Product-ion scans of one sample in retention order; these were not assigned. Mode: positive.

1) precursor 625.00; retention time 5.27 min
peakList = [(130.029, 0.292), (148.039, 0.297), (149.024, 0.568), (207.065, 0.208), (265.108, 0.175), (290.212, 0.364), (308.222, 0.517), (331.209, 1.000), (421.111, 0.180), (585.252, 0.197)]

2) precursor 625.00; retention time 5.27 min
peakList = [(149.024, 0.380), (207.066, 0.202), (265.108, 0.164), (290.212, 0.562), (308.223, 0.779), (331.209, 1.000), (332.213, 0.155), (421.111, 0.169), (479.153, 0.164), (585.252, 0.239)]

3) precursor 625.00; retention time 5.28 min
peakList = [(149.024, 0.250), (207.066, 0.191), (290.212, 0.685), (308.223, 0.986), (309.226, 0.183), (331.209, 1.000), (332.213, 0.147), (421.111, 0.149), (479.153, 0.156), (585.253, 0.243)]

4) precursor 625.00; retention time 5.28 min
peakList = [(149.024, 0.174), (207.066, 0.147), (290.212, 0.587), (308.223, 0.864), (309.226, 0.159), (331.209, 1.000), (332.213, 0.160), (421.111, 0.126), (479.153, 0.131), (585.252, 0.147)]

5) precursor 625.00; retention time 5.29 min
peakList = [(149.024, 0.135), (207.066, 0.127), (226.160, 0.102), (238.159, 0.125), (290.212, 0.377), (308.222, 0.527), (331.209, 1.000), (332.213, 0.160), (421.111, 0.099), (479.153, 0.103)]

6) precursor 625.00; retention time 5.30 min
peakList = [(149.024, 0.112), (207.066, 0.104), (226.160, 0.106), (238.159, 0.137), (290.212, 0.177), (308.223, 0.255), (331.209, 1.000), (332.213, 0.154), (421.111, 0.075), (479.153, 0.091)]

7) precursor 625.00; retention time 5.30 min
peakList = [(149.024, 0.097), (207.066, 0.103), (226.160, 0.108), (229.051, 0.071), (238.160, 0.136), (265.108, 0.079), (308.222, 0.090), (331.210, 1.000), (332.213, 0.163), (479.154, 0.095)]

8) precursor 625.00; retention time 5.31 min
peakList = [(149.024, 0.106), (207.065, 0.098), (226.159, 0.109), (238.160, 0.143), (265.107, 0.086), (331.209, 1.000), (332.213, 0.156), (472.255, 0.083), (479.154, 0.122), (563.377, 0.067)]

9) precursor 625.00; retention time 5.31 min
peakList = [(149.024, 0.106), (207.066, 0.097), (226.160, 0.124), (238.159, 0.152), (265.108, 0.100), (331.210, 1.000), (332.213, 0.160), (472.256, 0.171), (479.153, 0.142), (563.379, 0.076)]

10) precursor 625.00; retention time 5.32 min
peakList = [(149.024, 0.086), (207.066, 0.087), (226.159, 0.137), (238.159, 0.148), (265.108, 0.096), (331.209, 1.000), (332.213, 0.161), (472.256, 0.273), (472.758, 0.116), (479.153, 0.138)]

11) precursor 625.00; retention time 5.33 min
peakList = [(149.024, 0.077), (226.159, 0.185), (238.159, 0.119), (265.108, 0.081), (331.209, 1.000), (332.213, 0.157), (472.256, 0.375), (472.758, 0.159), (479.154, 0.113), (563.377, 0.086)]

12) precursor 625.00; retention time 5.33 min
peakList = [(226.160, 0.216), (238.159, 0.102), (331.210, 1.000), (332.213, 0.157), (417.311, 0.108), (469.244, 0.089), (472.257, 0.646), (472.758, 0.267), (479.154, 0.085), (563.377, 0.087)]

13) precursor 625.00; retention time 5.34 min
peakList = [(133.087, 0.112), (226.159, 0.228), (238.159, 0.123), (331.209, 0.955), (332.213, 0.152), (417.311, 0.175), (469.244, 0.123), (472.256, 1.000), (472.758, 0.446), (473.260, 0.127)]

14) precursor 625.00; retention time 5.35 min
peakList = [(226.160, 0.216), (238.159, 0.143), (331.209, 0.862), (332.213, 0.135), (417.311, 0.177), (443.153, 0.130), (469.245, 0.128), (472.256, 1.000), (472.758, 0.432), (473.259, 0.138)]

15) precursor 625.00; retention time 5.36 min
peakList = [(226.159, 0.235), (238.160, 0.306), (329.194, 0.165), (331.210, 1.000), (332.213, 0.153), (443.153, 0.220), (472.257, 0.600), (472.759, 0.237), (479.154, 0.201), (479.247, 0.203)]

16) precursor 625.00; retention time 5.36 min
peakList = [(226.159, 0.318), (238.160, 0.494), (240.176, 0.196), (329.194, 0.196), (331.209, 1.000), (387.200, 0.215), (443.154, 0.235), (472.257, 0.285), (479.154, 0.233), (479.246, 0.179)]

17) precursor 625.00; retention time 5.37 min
peakList = [(201.048, 0.254), (207.067, 0.270), (226.160, 0.709), (238.160, 0.836), (240.175, 0.312), (331.210, 1.000), (387.199, 0.394), (443.153, 0.296), (479.153, 0.277), (563.377, 0.240)]

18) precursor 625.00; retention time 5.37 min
peakList = [(84.960, 0.258), (207.066, 0.266), (226.160, 1.000), (230.191, 0.275), (238.160, 0.859), (240.175, 0.295), (265.109, 0.293), (331.209, 0.708), (387.200, 0.539), (443.155, 0.299)]

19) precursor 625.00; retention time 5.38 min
peakList = [(207.066, 0.226), (226.160, 1.000), (238.159, 0.638), (240.175, 0.243), (255.243, 0.322), (265.109, 0.259), (331.209, 0.444), (363.225, 0.281), (387.199, 0.585), (443.153, 0.229)]

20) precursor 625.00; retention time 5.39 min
peakList = [(207.066, 0.274), (226.159, 1.000), (230.191, 0.269), (238.159, 0.478), (255.243, 0.390), (265.108, 0.329), (331.210, 0.424), (363.225, 0.454), (369.152, 0.258), (387.199, 0.549)]

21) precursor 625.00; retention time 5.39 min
peakList = [(112.112, 0.344), (207.066, 0.372), (226.160, 1.000), (238.159, 0.413), (265.108, 0.457), (331.210, 0.466), (363.226, 0.962), (369.153, 0.484), (387.200, 0.556), (444.257, 0.420)]

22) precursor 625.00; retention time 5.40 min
peakList = [(112.112, 0.376), (207.066, 0.380), (226.159, 0.654), (230.191, 0.348), (265.108, 0.506), (331.209, 0.387), (363.226, 1.000), (369.152, 0.580), (444.257, 0.495), (494.268, 0.439)]

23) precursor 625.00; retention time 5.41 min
peakList = [(112.112, 0.441), (207.066, 0.385), (226.159, 0.439), (265.108, 0.479), (363.225, 0.769), (369.152, 0.774), (413.179, 0.429), (444.256, 0.407), (494.269, 1.000), (494.771, 0.393)]

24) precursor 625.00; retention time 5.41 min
peakList = [(112.113, 0.377), (207.066, 0.256), (226.159, 0.287), (262.163, 0.272), (265.108, 0.363), (363.226, 0.275), (369.153, 0.522), (413.179, 0.345), (494.270, 1.000), (494.772, 0.474)]

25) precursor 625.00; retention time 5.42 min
peakList = [(112.112, 0.246), (226.159, 0.238), (230.191, 0.189), (238.160, 0.211), (262.163, 0.252), (265.108, 0.244), (369.153, 0.214), (413.179, 0.196), (494.269, 1.000), (494.771, 0.469)]

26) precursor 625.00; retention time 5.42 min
peakList = [(112.112, 0.148), (133.087, 0.139), (226.159, 0.150), (230.191, 0.137), (238.160, 0.169), (262.163, 0.185), (265.107, 0.133), (494.270, 1.000), (494.772, 0.493), (495.273, 0.156)]

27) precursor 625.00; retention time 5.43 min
peakList = [(112.113, 0.122), (133.087, 0.130), (226.159, 0.133), (230.191, 0.127), (238.159, 0.172), (262.163, 0.120), (363.144, 0.106), (494.269, 1.000), (494.772, 0.467), (495.273, 0.138)]

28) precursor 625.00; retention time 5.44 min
peakList = [(112.113, 0.139), (133.087, 0.135), (226.160, 0.161), (230.191, 0.174), (238.160, 0.253), (411.127, 0.134), (494.270, 1.000), (494.771, 0.440), (495.272, 0.138), (501.260, 0.143)]

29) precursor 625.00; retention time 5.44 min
peakList = [(149.024, 0.245), (226.160, 0.277), (230.191, 0.331), (238.160, 0.502), (240.175, 0.343), (331.209, 0.242), (411.127, 0.319), (494.270, 1.000), (494.772, 0.447), (501.259, 0.275)]

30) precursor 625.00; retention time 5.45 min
peakList = [(222.128, 0.540), (223.136, 0.489), (226.159, 0.477), (230.190, 0.587), (238.159, 0.954), (240.175, 1.000), (331.209, 0.473), (375.235, 0.466), (411.126, 0.738), (494.270, 0.865)]

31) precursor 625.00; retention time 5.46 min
peakList = [(207.066, 0.370), (222.128, 0.475), (223.135, 0.362), (226.160, 0.442), (230.191, 0.459), (238.160, 0.790), (240.175, 1.000), (265.108, 0.369), (375.235, 0.428), (411.127, 0.781)]

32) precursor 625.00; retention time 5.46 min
peakList = [(207.066, 0.394), (226.159, 0.479), (230.191, 0.398), (238.159, 0.819), (240.175, 1.000), (265.108, 0.410), (363.144, 0.505), (375.235, 0.484), (411.127, 0.936), (479.154, 0.425)]

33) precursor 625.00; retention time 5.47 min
peakList = [(207.066, 0.449), (226.159, 0.526), (230.191, 0.419), (238.159, 0.847), (240.175, 0.832), (265.108, 0.414), (363.143, 0.661), (375.234, 0.533), (411.126, 1.000), (479.154, 0.458)]

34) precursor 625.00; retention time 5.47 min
peakList = [(207.066, 0.387), (226.159, 0.530), (229.049, 0.390), (238.160, 0.714), (240.175, 0.618), (265.108, 0.367), (363.143, 0.672), (375.235, 0.537), (411.127, 1.000), (479.153, 0.459)]

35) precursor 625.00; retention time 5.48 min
peakList = [(207.066, 0.363), (226.159, 0.519), (229.049, 0.333), (230.191, 0.362), (238.159, 0.567), (240.175, 0.422), (363.142, 0.657), (375.236, 0.457), (411.126, 1.000), (479.154, 0.488)]

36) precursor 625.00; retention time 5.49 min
peakList = [(149.024, 0.318), (207.066, 0.375), (226.159, 0.465), (230.191, 0.340), (238.159, 0.455), (363.143, 0.567), (375.235, 0.425), (411.127, 1.000), (479.153, 0.440), (516.282, 0.347)]

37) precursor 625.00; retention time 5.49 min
peakList = [(207.066, 0.360), (226.159, 0.453), (229.050, 0.337), (230.191, 0.383), (238.159, 0.401), (363.142, 0.557), (375.235, 0.451), (411.127, 1.000), (479.153, 0.517), (516.282, 0.730)]

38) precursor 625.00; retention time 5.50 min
peakList = [(207.066, 0.335), (226.160, 0.423), (230.191, 0.354), (238.160, 0.316), (363.143, 0.591), (375.235, 0.392), (411.127, 0.848), (479.154, 0.521), (516.282, 1.000), (516.785, 0.465)]

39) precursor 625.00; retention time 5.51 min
peakList = [(207.065, 0.208), (226.160, 0.272), (230.191, 0.214), (238.160, 0.190), (363.142, 0.412), (375.235, 0.225), (411.127, 0.434), (479.153, 0.382), (516.283, 1.000), (516.784, 0.449)]

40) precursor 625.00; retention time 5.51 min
peakList = [(207.066, 0.150), (226.159, 0.174), (238.160, 0.136), (363.142, 0.321), (375.234, 0.135), (411.127, 0.270), (479.153, 0.311), (516.282, 1.000), (516.785, 0.485), (517.286, 0.142)]

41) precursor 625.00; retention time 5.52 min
peakList = [(149.024, 0.131), (207.066, 0.131), (226.159, 0.148), (291.205, 0.172), (363.142, 0.320), (411.127, 0.227), (479.153, 0.313), (516.283, 1.000), (516.784, 0.470), (517.286, 0.144)]

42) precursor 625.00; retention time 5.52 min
peakList = [(149.024, 0.194), (207.066, 0.212), (265.108, 0.218), (291.204, 0.402), (363.142, 0.532), (411.126, 0.336), (479.153, 0.507), (516.283, 1.000), (516.784, 0.457), (523.272, 0.194)]

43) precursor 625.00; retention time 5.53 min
peakList = [(152.108, 0.394), (207.066, 0.405), (265.108, 0.457), (291.205, 0.915), (363.142, 0.976), (411.127, 0.526), (431.226, 0.551), (479.153, 1.000), (516.283, 0.967), (516.784, 0.448)]

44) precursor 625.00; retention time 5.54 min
peakList = [(149.024, 0.397), (152.107, 0.345), (207.066, 0.421), (265.108, 0.505), (291.205, 0.882), (363.142, 0.885), (411.127, 0.431), (431.225, 0.736), (479.154, 1.000), (516.282, 0.424)]

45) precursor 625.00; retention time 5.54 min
peakList = [(149.023, 0.389), (207.066, 0.419), (230.191, 0.354), (242.191, 0.332), (265.108, 0.505), (291.205, 0.582), (363.142, 0.792), (411.127, 0.351), (431.225, 0.810), (479.154, 1.000)]

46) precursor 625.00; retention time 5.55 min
peakList = [(149.024, 0.427), (207.067, 0.478), (230.191, 0.399), (242.191, 0.375), (265.108, 0.539), (291.205, 0.329), (363.143, 0.686), (411.128, 0.339), (431.224, 0.680), (479.154, 1.000)]

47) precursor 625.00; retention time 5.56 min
peakList = [(149.023, 0.421), (207.066, 0.461), (226.159, 0.401), (230.191, 0.405), (242.191, 0.396), (265.108, 0.545), (363.142, 0.574), (429.173, 0.319), (431.225, 0.460), (479.154, 1.000)]

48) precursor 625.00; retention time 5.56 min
peakList = [(149.024, 0.389), (207.066, 0.425), (226.159, 0.408), (238.159, 0.326), (242.190, 0.337), (265.107, 0.547), (363.143, 0.405), (429.173, 0.525), (431.225, 0.376), (479.154, 1.000)]

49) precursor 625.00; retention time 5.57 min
peakList = [(149.024, 0.369), (207.065, 0.379), (226.159, 0.333), (242.191, 0.280), (252.175, 0.285), (265.108, 0.583), (363.143, 0.286), (429.173, 0.775), (431.225, 0.371), (479.154, 1.000)]

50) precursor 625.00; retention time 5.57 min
peakList = [(149.024, 0.337), (207.066, 0.409), (238.160, 0.246), (242.191, 0.233), (252.175, 0.230), (265.108, 0.562), (429.173, 1.000), (431.226, 0.432), (479.153, 0.948), (538.295, 0.379)]

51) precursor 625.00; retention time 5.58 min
peakList = [(149.024, 0.260), (207.066, 0.313), (240.176, 0.239), (265.107, 0.495), (398.219, 0.240), (429.173, 1.000), (431.224, 0.321), (479.153, 0.762), (538.296, 0.514), (538.798, 0.246)]

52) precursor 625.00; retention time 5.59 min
peakList = [(149.023, 0.279), (207.066, 0.327), (240.175, 0.357), (265.108, 0.460), (398.220, 0.219), (429.174, 1.000), (431.225, 0.245), (479.153, 0.696), (538.296, 0.819), (538.798, 0.381)]

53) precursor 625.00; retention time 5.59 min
peakList = [(149.024, 0.248), (207.066, 0.283), (228.174, 0.191), (238.160, 0.184), (240.175, 0.432), (265.107, 0.389), (429.174, 0.623), (479.153, 0.553), (538.296, 1.000), (538.797, 0.495)]

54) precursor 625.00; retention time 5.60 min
peakList = [(149.024, 0.257), (207.066, 0.278), (238.159, 0.210), (240.175, 0.478), (265.107, 0.361), (429.173, 0.312), (479.152, 0.513), (538.295, 1.000), (538.796, 0.507), (539.298, 0.163)]

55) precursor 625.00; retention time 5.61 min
peakList = [(149.024, 0.452), (207.066, 0.439), (229.048, 0.220), (238.159, 0.429), (240.175, 0.743), (265.108, 0.532), (479.153, 0.765), (505.372, 0.274), (538.295, 1.000), (538.797, 0.480)]

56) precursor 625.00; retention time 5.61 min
peakList = [(149.024, 0.607), (207.066, 0.595), (229.048, 0.308), (238.160, 0.644), (240.175, 0.801), (265.107, 0.683), (479.153, 1.000), (505.373, 0.348), (538.297, 0.606), (538.797, 0.248)]

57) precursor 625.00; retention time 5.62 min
peakList = [(149.024, 0.551), (207.066, 0.589), (229.047, 0.299), (231.057, 0.215), (238.159, 0.560), (240.175, 0.627), (265.107, 0.695), (403.100, 0.226), (479.152, 1.000), (505.371, 0.228)]

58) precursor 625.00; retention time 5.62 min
peakList = [(149.024, 0.483), (207.065, 0.517), (229.047, 0.241), (231.057, 0.234), (238.159, 0.365), (240.175, 0.459), (265.107, 0.669), (403.100, 0.172), (479.152, 1.000), (480.156, 0.216)]

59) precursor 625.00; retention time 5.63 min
peakList = [(149.023, 0.430), (207.065, 0.458), (229.047, 0.193), (231.057, 0.213), (238.159, 0.228), (240.175, 0.326), (265.107, 0.678), (403.100, 0.137), (479.152, 1.000), (480.156, 0.210)]

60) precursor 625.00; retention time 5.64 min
peakList = [(149.024, 0.362), (207.066, 0.450), (229.048, 0.160), (231.057, 0.168), (238.159, 0.148), (240.175, 0.319), (265.107, 0.685), (398.220, 0.136), (479.152, 1.000), (480.156, 0.212)]

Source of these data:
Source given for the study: cover crops
Method: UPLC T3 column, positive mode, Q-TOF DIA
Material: root exudate
Setting: hydroponic
Data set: CoverCrop RootExudates LCMS/MS DIA
Keywords: cover crops, root exudates
